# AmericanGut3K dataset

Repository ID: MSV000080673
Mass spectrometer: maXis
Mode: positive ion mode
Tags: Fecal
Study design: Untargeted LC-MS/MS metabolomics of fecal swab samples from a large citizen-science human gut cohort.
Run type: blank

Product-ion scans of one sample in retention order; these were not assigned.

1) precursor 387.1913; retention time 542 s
95.950; 0.53 | 115.963; 0.53 | 117.961; 0.57 |
121.098; 0.72 | 149.132; 0.36 | 167.053; 0.34 |
171.011; 0.34 | 199.153; 0.53 | 203.147; 0.43 |
281.049; 0.55 | 283.154; 0.36 | 284.168; 0.60 |
296.198; 0.49 | 339.345; 0.36 | 341.194; 0.75 |
384.740; 0.38 | 385.259; 1.00 | 385.320; 0.36

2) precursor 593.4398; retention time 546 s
81.029; 0.25 | 87.043; 0.19 | 99.075; 0.13 |
117.091; 1.00 | 175.135; 0.87 | 187.120; 0.13 |
215.143; 0.14 | 233.176; 0.25 | 244.167; 0.22 |
245.171; 0.14 | 260.180; 0.13 | 263.125; 0.15 |
310.309; 0.60 | 311.302; 0.20 | 311.330; 0.16 |
349.264; 0.25 | 488.329; 0.15 | 593.431; 0.15

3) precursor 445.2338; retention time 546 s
85.102; 0.11 | 117.088; 0.07 | 147.061; 0.05 |
165.091; 0.11 | 177.120; 0.09 | 205.195; 0.07 |
229.065; 0.08 | 245.151; 0.08 | 316.188; 0.05 |
359.030; 0.11 | 399.227; 0.05 | 400.245; 0.05 |
442.027; 0.08 | 443.297; 0.40 | 443.330; 0.52 |
445.240; 1.00

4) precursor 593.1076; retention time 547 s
99.079; 0.44 | 108.087; 0.11 | 117.090; 1.00 |
133.086; 0.11 | 146.108; 0.23 | 157.120; 0.11 |
175.132; 0.73 | 186.124; 0.59 | 215.142; 0.15 |
233.176; 0.28 | 244.160; 0.15 | 273.190; 0.25 |
291.206; 0.15 | 302.203; 0.23 | 310.309; 0.24 |
311.303; 0.13 | 589.546; 0.14 | 590.388; 0.15

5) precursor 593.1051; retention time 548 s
81.030; 0.16 | 87.044; 0.12 | 115.075; 0.15 |
117.090; 0.92 | 137.113; 0.14 | 175.131; 1.00 |
186.124; 0.50 | 206.139; 0.13 | 215.141; 0.17 |
233.177; 0.33 | 244.160; 0.21 | 273.182; 0.13 |
291.222; 0.20 | 309.320; 0.25 | 310.310; 0.44 |
311.302; 0.18 | 429.283; 0.12 | 487.324; 0.15

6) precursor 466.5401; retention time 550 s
101.060; 0.06 | 133.085; 0.06 | 142.939; 0.08 |
151.097; 0.07 | 224.121; 0.04 | 240.149; 0.06 |
242.209; 0.04 | 242.286; 0.06 | 271.230; 0.04 |
289.218; 0.04 | 356.066; 0.06 | 384.789; 0.07 |
420.338; 0.06 | 439.805; 0.05 | 448.341; 0.05 |
449.434; 0.06 | 451.153; 0.08 | 466.535; 1.00

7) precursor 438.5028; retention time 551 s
98.984; 0.63 | 99.115; 0.02 | 99.985; 0.02 |
153.166; 0.03 | 238.115; 0.03 | 240.885; 0.02 |
255.126; 0.03 | 268.169; 0.02 | 269.181; 0.02 |
270.298; 0.03 | 285.095; 0.03 | 301.696; 0.03 |
304.796; 0.03 | 335.228; 0.03 | 366.911; 0.03 |
421.335; 0.02 | 436.372; 0.05 | 438.503; 1.00

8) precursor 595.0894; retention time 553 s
81.029; 0.56 | 87.041; 0.21 | 117.091; 1.00 |
118.094; 0.15 | 137.106; 0.22 | 145.085; 0.19 |
166.132; 0.16 | 175.134; 0.46 | 186.124; 0.25 |
215.141; 0.32 | 233.174; 0.29 | 259.856; 0.15 |
273.189; 0.22 | 291.215; 0.17 | 310.311; 0.57 |
311.319; 0.15 | 327.335; 0.17 | 593.587; 0.34

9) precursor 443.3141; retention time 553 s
84.045; 0.56 | 87.043; 1.00 | 107.032; 0.29 |
125.134; 0.31 | 141.051; 0.58 | 141.159; 0.49 |
143.103; 0.39 | 161.972; 0.73 | 175.137; 0.88 |
235.140; 0.51 | 385.822; 0.46 | 389.707; 0.37 |
399.235; 0.49 | 400.237; 0.92 | 427.237; 0.34 |
436.814; 0.34 | 440.520; 0.76 | 441.173; 0.31

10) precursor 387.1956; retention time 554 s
112.083; 0.06 | 129.051; 0.06 | 228.094; 0.04 |
283.157; 0.04 | 326.787; 0.05 | 339.350; 0.11 |
340.349; 0.04 | 341.186; 0.19 | 342.196; 0.08 |
343.205; 0.04 | 359.180; 0.03 | 363.238; 0.03 |
385.182; 0.04 | 385.219; 0.07 | 385.263; 0.18 |
387.199; 1.00

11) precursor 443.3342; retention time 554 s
87.043; 0.19 | 90.975; 0.13 | 95.086; 0.09 |
107.081; 0.12 | 121.043; 0.11 | 121.101; 0.13 |
145.101; 0.11 | 149.025; 0.15 | 179.104; 0.12 |
222.152; 0.13 | 274.919; 0.07 | 399.188; 0.11 |
399.227; 0.09 | 427.411; 0.14 | 440.956; 0.15 |
441.284; 0.08 | 441.350; 0.15 | 443.335; 1.00

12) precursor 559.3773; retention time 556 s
80.946; 0.06 | 90.975; 0.15 | 117.090; 0.30 |
157.124; 0.07 | 190.903; 0.08 | 219.204; 0.06 |
239.206; 0.10 | 280.278; 0.07 | 282.296; 0.12 |
290.827; 0.13 | 297.198; 0.08 | 361.186; 0.07 |
516.008; 0.08 | 517.291; 0.09 | 556.380; 0.15 |
556.523; 0.08 | 557.578; 0.09 | 559.381; 1.00

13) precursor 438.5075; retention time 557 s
87.037; 0.05 | 89.056; 0.03 | 98.894; 0.03 |
98.983; 0.57 | 146.909; 0.04 | 203.123; 0.03 |
239.141; 0.03 | 269.181; 0.03 | 271.116; 0.03 |
326.285; 0.03 | 351.054; 0.03 | 385.339; 0.03 |
391.053; 0.04 | 391.318; 0.04 | 393.345; 0.04 |
436.140; 0.03 | 436.679; 0.03 | 438.507; 1.00

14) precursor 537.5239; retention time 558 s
87.023; 0.06 | 97.100; 0.05 | 100.075; 0.06 |
101.098; 0.05 | 161.115; 0.06 | 177.112; 0.06 |
207.030; 0.07 | 243.196; 0.06 | 252.813; 0.06 |
281.295; 0.15 | 282.230; 0.06 | 282.279; 1.00 |
283.281; 0.16 | 284.305; 0.07 | 311.284; 0.05 |
493.986; 0.07 | 518.444; 0.06 | 537.531; 0.41

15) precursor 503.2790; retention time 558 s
155.101; 0.10 | 167.140; 0.07 | 178.068; 0.11 |
182.897; 0.12 | 205.199; 0.07 | 248.160; 0.12 |
329.301; 0.12 | 336.975; 0.07 | 337.235; 0.08 |
345.166; 0.07 | 359.210; 0.08 | 365.265; 0.07 |
457.196; 0.08 | 457.275; 0.18 | 461.272; 0.08 |
500.084; 0.08 | 501.333; 0.21 | 503.283; 1.00

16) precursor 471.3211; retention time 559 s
98.983; 0.65 | 139.147; 0.81 | 161.137; 1.00 |
163.148; 0.81 | 193.150; 0.57 | 249.015; 0.76 |
297.283; 0.73 | 369.116; 0.62 | 373.200; 0.65 |
419.240; 0.46 | 427.259; 0.54 | 468.451; 0.78 |
468.506; 0.46 | 468.544; 0.73 | 469.317; 1.00

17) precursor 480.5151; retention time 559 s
82.945; 0.09 | 87.042; 0.07 | 98.984; 0.06 |
111.116; 0.07 | 119.052; 0.08 | 124.115; 0.10 |
162.904; 0.07 | 164.099; 0.09 | 175.132; 0.06 |
219.124; 0.08 | 256.267; 0.20 | 257.268; 0.07 |
268.271; 0.08 | 281.295; 0.08 | 305.199; 0.06 |
355.185; 0.06 | 441.805; 0.06 | 480.521; 1.00

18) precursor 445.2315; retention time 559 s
100.080; 0.23 | 107.964; 0.20 | 125.123; 0.21 |
126.017; 0.15 | 133.083; 0.14 | 136.119; 0.21 |
184.067; 0.12 | 249.168; 0.14 | 291.879; 0.19 |
341.010; 0.19 | 341.189; 0.16 | 359.298; 0.14 |
399.236; 0.33 | 400.233; 0.31 | 443.119; 0.17 |
443.243; 0.12 | 443.271; 0.29 | 443.334; 1.00

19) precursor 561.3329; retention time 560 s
87.042; 0.13 | 97.101; 0.10 | 117.092; 0.14 |
181.952; 0.14 | 241.223; 0.07 | 281.288; 0.24 |
282.279; 0.59 | 282.975; 0.09 | 283.282; 0.11 |
296.217; 0.08 | 299.305; 0.28 | 310.311; 0.55 |
327.335; 0.18 | 463.255; 0.08 | 515.335; 0.26 |
559.381; 1.00 | 559.516; 0.23 | 561.329; 0.65

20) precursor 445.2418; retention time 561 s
139.069; 0.07 | 151.154; 0.07 | 179.107; 0.08 |
249.185; 0.09 | 338.265; 0.09 | 347.158; 0.04 |
347.324; 0.05 | 354.314; 0.05 | 399.233; 0.21 |
427.348; 0.06 | 443.297; 0.21 | 443.339; 0.40 |
445.243; 1.00

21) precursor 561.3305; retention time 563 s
89.056; 0.08 | 124.089; 0.11 | 191.896; 0.06 |
243.132; 0.07 | 281.297; 0.14 | 282.276; 0.58 |
299.148; 0.06 | 309.322; 0.07 | 310.311; 0.66 |
327.341; 0.18 | 458.284; 0.07 | 516.314; 0.11 |
523.724; 0.07 | 543.001; 0.08 | 559.249; 0.07 |
559.382; 1.00 | 559.524; 0.15 | 561.327; 0.80

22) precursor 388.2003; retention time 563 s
189.122; 0.17 | 223.062; 0.54 | 285.054; 0.32 |
328.250; 0.25 | 328.993; 0.20 | 340.358; 0.27 |
341.149; 0.19 | 341.191; 0.45 | 344.196; 0.15 |
346.315; 0.20 | 386.210; 0.21 | 386.262; 0.58 |
386.344; 0.49 | 388.201; 1.00

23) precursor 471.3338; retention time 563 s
78.005; 0.04 | 128.149; 0.05 | 153.997; 0.03 |
213.114; 0.03 | 217.205; 0.04 | 225.168; 0.03 |
286.808; 0.04 | 417.240; 0.03 | 434.006; 0.03 |
446.280; 0.05 | 450.393; 0.04 | 468.266; 0.07 |
468.529; 0.04 | 469.197; 0.03 | 469.335; 0.05 |
471.327; 1.00

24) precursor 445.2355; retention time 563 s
83.085; 0.07 | 137.094; 0.04 | 171.114; 0.04 |
188.128; 0.05 | 199.074; 0.06 | 240.881; 0.05 |
257.233; 0.05 | 266.753; 0.05 | 278.035; 0.06 |
283.273; 0.06 | 340.820; 0.04 | 341.195; 0.06 |
399.233; 0.15 | 400.244; 0.07 | 427.305; 0.05 |
443.301; 0.42 | 443.335; 0.62 | 445.238; 1.00

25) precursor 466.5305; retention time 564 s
83.046; 0.04 | 98.973; 0.06 | 135.115; 0.05 |
213.078; 0.05 | 217.755; 0.05 | 222.858; 0.06 |
285.030; 0.05 | 347.224; 0.04 | 352.829; 0.04 |
357.084; 0.05 | 420.886; 0.06 | 421.351; 0.09 |
431.097; 0.04 | 447.411; 0.04 | 451.201; 0.04 |
464.304; 0.05 | 464.500; 0.05 | 466.535; 1.00

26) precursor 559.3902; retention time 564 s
87.046; 0.20 | 124.084; 0.14 | 125.098; 0.08 |
137.134; 0.08 | 169.155; 0.09 | 181.944; 0.06 |
229.143; 0.08 | 230.875; 0.07 | 309.331; 0.10 |
310.311; 0.07 | 311.296; 0.09 | 457.279; 0.11 |
469.307; 0.07 | 513.372; 0.08 | 541.527; 0.07 |
556.381; 0.16 | 557.535; 0.08 | 559.386; 1.00

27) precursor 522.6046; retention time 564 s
95.091; 0.27 | 190.902; 1.00 | 191.905; 0.24 |
192.006; 0.27 | 194.890; 0.25 | 204.186; 0.25 |
208.900; 0.23 | 213.159; 0.18 | 242.283; 0.25 |
270.326; 0.42 | 290.832; 0.26 | 323.104; 0.19 |
480.514; 0.21 | 481.386; 0.35 | 490.968; 0.19 |
505.323; 0.27 | 520.077; 0.26 | 520.579; 0.25

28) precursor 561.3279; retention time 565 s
82.895; 0.08 | 87.042; 0.13 | 117.086; 0.06 |
124.082; 0.06 | 176.977; 0.06 | 279.969; 0.07 |
280.879; 0.07 | 282.279; 0.52 | 299.303; 0.07 |
309.319; 0.09 | 310.308; 0.60 | 317.281; 0.07 |
515.311; 0.09 | 516.336; 0.07 | 559.131; 0.07 |
559.377; 0.77 | 559.521; 0.19 | 561.324; 1.00

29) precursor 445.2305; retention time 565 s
177.111; 0.08 | 191.143; 0.05 | 205.194; 0.10 |
207.179; 0.09 | 217.133; 0.10 | 235.018; 0.06 |
363.006; 0.06 | 385.708; 0.06 | 390.256; 0.05 |
399.236; 0.23 | 400.259; 0.07 | 419.366; 0.07 |
430.090; 0.06 | 443.333; 1.00

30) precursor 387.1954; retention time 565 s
133.098; 0.06 | 140.064; 0.06 | 162.912; 0.04 |
239.183; 0.07 | 252.875; 0.04 | 268.159; 0.03 |
283.148; 0.08 | 339.345; 0.05 | 341.200; 0.04 |
365.827; 0.04 | 385.172; 0.03 | 385.256; 0.26 |
385.343; 0.04 | 387.199; 1.00

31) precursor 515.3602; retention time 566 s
84.042; 0.07 | 89.057; 0.06 | 215.144; 0.09 |
238.184; 0.06 | 262.048; 0.10 | 267.174; 0.07 |
350.866; 0.09 | 411.269; 0.06 | 435.360; 0.07 |
473.005; 0.07 | 475.302; 0.07 | 476.475; 0.07 |
512.372; 0.22 | 512.495; 0.10 | 513.174; 0.06 |
513.332; 0.07 | 513.395; 0.05 | 515.354; 1.00

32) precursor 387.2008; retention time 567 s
109.067; 0.06 | 112.082; 0.10 | 163.142; 0.06 |
236.184; 0.07 | 237.145; 0.08 | 251.178; 0.10 |
283.268; 0.06 | 339.345; 0.09 | 340.264; 0.07 |
340.364; 0.15 | 341.194; 0.34 | 353.823; 0.06 |
371.226; 0.10 | 383.404; 0.06 | 384.207; 0.06 |
385.253; 0.40 | 385.301; 0.19 | 387.199; 1.00

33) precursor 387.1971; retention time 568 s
133.083; 0.08 | 136.090; 0.06 | 241.100; 0.05 |
283.143; 0.06 | 297.328; 0.05 | 326.268; 0.05 |
328.969; 0.06 | 339.363; 0.10 | 340.223; 0.05 |
341.191; 0.16 | 367.329; 0.07 | 385.216; 0.10 |
385.259; 0.62 | 385.318; 0.08 | 387.202; 1.00

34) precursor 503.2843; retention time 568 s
135.081; 0.10 | 137.128; 0.04 | 140.046; 0.04 |
157.020; 0.03 | 174.102; 0.04 | 182.056; 0.06 |
190.903; 0.05 | 251.087; 0.08 | 390.851; 0.04 |
399.241; 0.05 | 420.949; 0.07 | 444.333; 0.03 |
457.270; 0.08 | 458.274; 0.07 | 487.488; 0.05 |
488.160; 0.04 | 501.337; 0.09 | 503.282; 1.00

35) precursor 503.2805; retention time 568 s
118.088; 0.08 | 119.084; 0.04 | 200.070; 0.04 |
313.111; 0.04 | 353.233; 0.04 | 367.707; 0.03 |
457.276; 0.11 | 458.279; 0.06 | 465.239; 0.04 |
500.484; 0.04 | 501.327; 0.09 | 501.378; 0.08 |
503.281; 1.00

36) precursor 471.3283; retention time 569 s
109.102; 0.14 | 189.099; 0.08 | 231.210; 0.09 |
281.148; 0.10 | 289.244; 0.11 | 330.206; 0.09 |
355.190; 0.05 | 383.277; 0.07 | 410.264; 0.06 |
468.406; 0.06 | 468.529; 0.10 | 469.085; 0.06 |
469.263; 0.05 | 469.308; 0.06 | 469.356; 0.07 |
471.332; 1.00

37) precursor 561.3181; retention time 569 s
127.143; 0.06 | 260.242; 0.05 | 271.240; 0.05 |
281.303; 0.07 | 282.279; 0.70 | 283.265; 0.10 |
299.326; 0.06 | 309.326; 0.11 | 310.312; 0.45 |
327.335; 0.09 | 351.241; 0.05 | 457.281; 0.05 |
469.317; 0.07 | 515.326; 0.10 | 516.327; 0.16 |
559.382; 0.88 | 559.520; 0.18 | 561.325; 1.00

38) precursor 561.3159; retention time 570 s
87.053; 0.07 | 118.093; 0.10 | 125.089; 0.07 |
157.122; 0.07 | 281.297; 0.14 | 282.276; 0.43 |
291.823; 0.07 | 299.310; 0.09 | 310.311; 0.56 |
311.294; 0.07 | 392.993; 0.06 | 459.291; 0.08 |
500.268; 0.07 | 503.343; 0.07 | 515.317; 0.22 |
541.536; 0.10 | 559.379; 1.00 | 559.519; 0.22

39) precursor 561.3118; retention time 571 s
90.977; 0.06 | 124.085; 0.07 | 140.961; 0.06 |
205.109; 0.07 | 265.007; 0.07 | 281.289; 0.06 |
282.282; 0.39 | 310.312; 0.60 | 327.333; 0.10 |
398.179; 0.07 | 422.360; 0.07 | 457.295; 0.06 |
515.325; 0.16 | 546.359; 0.06 | 555.516; 0.06 |
558.390; 0.08 | 559.384; 1.00 | 559.519; 0.20

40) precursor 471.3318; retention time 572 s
85.045; 0.12 | 201.092; 0.04 | 213.241; 0.05 |
215.054; 0.09 | 215.176; 0.05 | 253.035; 0.05 |
267.841; 0.13 | 301.007; 0.05 | 308.258; 0.08 |
336.217; 0.06 | 386.262; 0.06 | 413.296; 0.04 |
424.374; 0.08 | 457.378; 0.05 | 468.416; 0.05 |
468.541; 0.13 | 469.474; 0.05 | 471.330; 1.00

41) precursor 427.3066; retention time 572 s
165.164; 0.06 | 171.136; 0.04 | 330.973; 0.09 |
379.319; 0.09 | 383.340; 0.05 | 384.985; 0.06 |
424.494; 0.06 | 425.246; 0.10 | 425.448; 0.05 |
425.500; 0.07 | 427.304; 1.00

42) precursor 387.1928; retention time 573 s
99.081; 0.22 | 213.208; 0.24 | 299.149; 0.18 |
339.357; 0.19 | 341.116; 0.21 | 341.195; 1.00 |
385.259; 0.92 | 385.367; 0.18

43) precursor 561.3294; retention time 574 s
225.108; 0.04 | 226.099; 0.05 | 226.118; 0.05 |
281.295; 0.05 | 282.284; 0.19 | 283.147; 0.05 |
283.279; 0.08 | 287.006; 0.05 | 310.266; 0.04 |
310.310; 0.24 | 411.082; 0.04 | 457.258; 0.06 |
516.327; 0.06 | 516.375; 0.05 | 558.384; 0.04 |
559.382; 0.78 | 559.514; 0.12 | 561.327; 1.00

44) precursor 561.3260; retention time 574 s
81.029; 0.07 | 160.913; 0.07 | 207.145; 0.06 |
281.292; 0.08 | 282.282; 0.22 | 290.825; 0.06 |
299.301; 0.06 | 310.314; 0.41 | 327.337; 0.08 |
395.238; 0.06 | 458.291; 0.06 | 475.921; 0.07 |
515.314; 0.28 | 516.319; 0.08 | 558.437; 0.08 |
559.381; 0.75 | 559.517; 0.55 | 561.320; 1.00

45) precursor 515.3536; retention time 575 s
84.045; 0.07 | 93.071; 0.07 | 133.104; 0.06 |
172.102; 0.07 | 181.960; 0.12 | 195.063; 0.08 |
204.902; 0.05 | 252.195; 0.10 | 309.029; 0.08 |
341.172; 0.06 | 360.763; 0.07 | 429.234; 0.08 |
470.321; 0.05 | 494.943; 0.08 | 513.168; 0.07 |
513.340; 0.06 | 513.519; 0.15 | 515.355; 1.00

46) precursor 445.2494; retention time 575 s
140.037; 0.09 | 150.068; 0.11 | 183.067; 0.09 |
217.049; 0.11 | 275.881; 0.14 | 299.143; 0.06 |
311.050; 0.08 | 341.012; 0.09 | 385.161; 0.09 |
399.224; 0.31 | 400.239; 0.10 | 427.247; 0.10 |
442.517; 0.06 | 443.286; 0.14 | 443.336; 1.00

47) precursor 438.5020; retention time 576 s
80.972; 0.05 | 85.100; 0.05 | 87.041; 0.06 |
98.983; 0.29 | 100.986; 0.03 | 115.110; 0.05 |
210.241; 0.05 | 270.311; 0.02 | 273.065; 0.04 |
352.799; 0.03 | 368.995; 0.04 | 408.381; 0.02 |
419.409; 0.02 | 420.961; 0.02 | 438.504; 1.00

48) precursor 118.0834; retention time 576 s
110.958; 0.05 | 118.086; 1.00

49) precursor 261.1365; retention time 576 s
175.129; 0.71 | 189.095; 0.83 | 246.064; 0.83 |
259.225; 1.00

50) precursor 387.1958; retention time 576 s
77.001; 0.22 | 95.086; 0.23 | 245.085; 0.12 |
283.268; 0.11 | 315.807; 0.11 | 322.309; 0.11 |
340.354; 0.18 | 342.195; 0.19 | 348.929; 0.12 |
385.193; 0.10 | 385.251; 1.00 | 385.335; 0.15

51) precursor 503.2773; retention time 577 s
112.048; 0.04 | 128.953; 0.02 | 139.071; 0.03 |
165.932; 0.04 | 190.909; 0.04 | 197.115; 0.03 |
268.311; 0.02 | 306.272; 0.02 | 399.237; 0.05 |
401.010; 0.03 | 437.191; 0.05 | 457.280; 0.10 |
458.279; 0.05 | 481.800; 0.04 | 487.497; 0.02 |
491.743; 0.03 | 501.346; 0.11 | 503.281; 1.00

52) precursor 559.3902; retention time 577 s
87.040; 0.75 | 99.026; 0.30 | 124.086; 0.43 |
190.901; 0.26 | 270.056; 0.30 | 289.037; 0.33 |
345.190; 0.30 | 411.279; 0.61 | 422.407; 0.57 |
457.290; 0.26 | 469.299; 0.36 | 515.315; 1.00 |
516.438; 0.38 | 522.995; 0.30 | 535.380; 0.30 |
542.197; 0.29 | 557.360; 0.46 | 557.472; 0.75

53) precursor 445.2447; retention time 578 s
95.081; 0.05 | 107.964; 0.18 | 135.076; 0.08 |
167.032; 0.06 | 171.004; 0.07 | 201.158; 0.04 |
225.152; 0.04 | 245.896; 0.04 | 261.077; 0.05 |
304.989; 0.06 | 342.192; 0.04 | 391.810; 0.04 |
399.231; 0.17 | 443.329; 0.43 | 445.243; 1.00

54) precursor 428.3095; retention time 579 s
161.132; 0.18 | 177.091; 0.19 | 199.076; 0.16 |
221.219; 0.21 | 258.241; 0.20 | 291.302; 0.21 |
311.304; 0.16 | 312.299; 0.17 | 338.327; 0.27 |
368.999; 0.21 | 371.245; 0.15 | 387.184; 0.14 |
425.497; 0.22 | 426.375; 0.21 | 428.308; 1.00

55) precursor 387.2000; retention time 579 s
111.078; 0.07 | 135.075; 0.05 | 149.134; 0.06 |
161.103; 0.08 | 169.080; 0.06 | 255.246; 0.05 |
294.961; 0.06 | 303.274; 0.06 | 338.342; 0.05 |
339.335; 0.09 | 341.183; 0.07 | 371.178; 0.05 |
385.214; 0.04 | 385.263; 0.24 | 387.200; 1.00

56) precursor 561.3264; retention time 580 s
203.121; 0.05 | 272.712; 0.05 | 281.297; 0.07 |
282.280; 0.19 | 310.309; 0.13 | 342.087; 0.04 |
349.847; 0.05 | 393.228; 0.05 | 423.291; 0.05 |
457.276; 0.09 | 515.273; 0.06 | 515.317; 0.13 |
539.821; 0.05 | 558.864; 0.06 | 558.982; 0.05 |
559.380; 0.84 | 559.516; 0.19 | 561.326; 1.00

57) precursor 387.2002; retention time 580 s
143.125; 0.04 | 147.045; 0.03 | 190.899; 0.03 |
191.906; 0.03 | 193.117; 0.05 | 231.211; 0.04 |
324.320; 0.06 | 327.202; 0.06 | 330.154; 0.06 |
339.338; 0.04 | 341.193; 0.22 | 343.213; 0.03 |
344.798; 0.03 | 367.337; 0.03 | 385.257; 0.30 |
385.350; 0.03 | 387.195; 1.00

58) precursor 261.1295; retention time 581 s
90.971; 0.12 | 161.103; 0.10 | 259.285; 0.06 |
261.128; 1.00

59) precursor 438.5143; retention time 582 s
80.973; 0.36 | 87.042; 0.30 | 98.982; 1.00 |
133.087; 0.16 | 134.968; 0.16 | 158.128; 0.16 |
187.069; 0.15 | 202.216; 0.11 | 211.149; 0.12 |
223.830; 0.14 | 228.131; 0.18 | 270.945; 0.12 |
271.000; 0.18 | 320.161; 0.11 | 336.983; 0.12 |
383.239; 0.13 | 396.267; 0.17 | 420.297; 0.12

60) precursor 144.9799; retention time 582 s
121.965; 1.00 | 131.959; 0.48 | 133.958; 0.07 |
144.979; 0.32
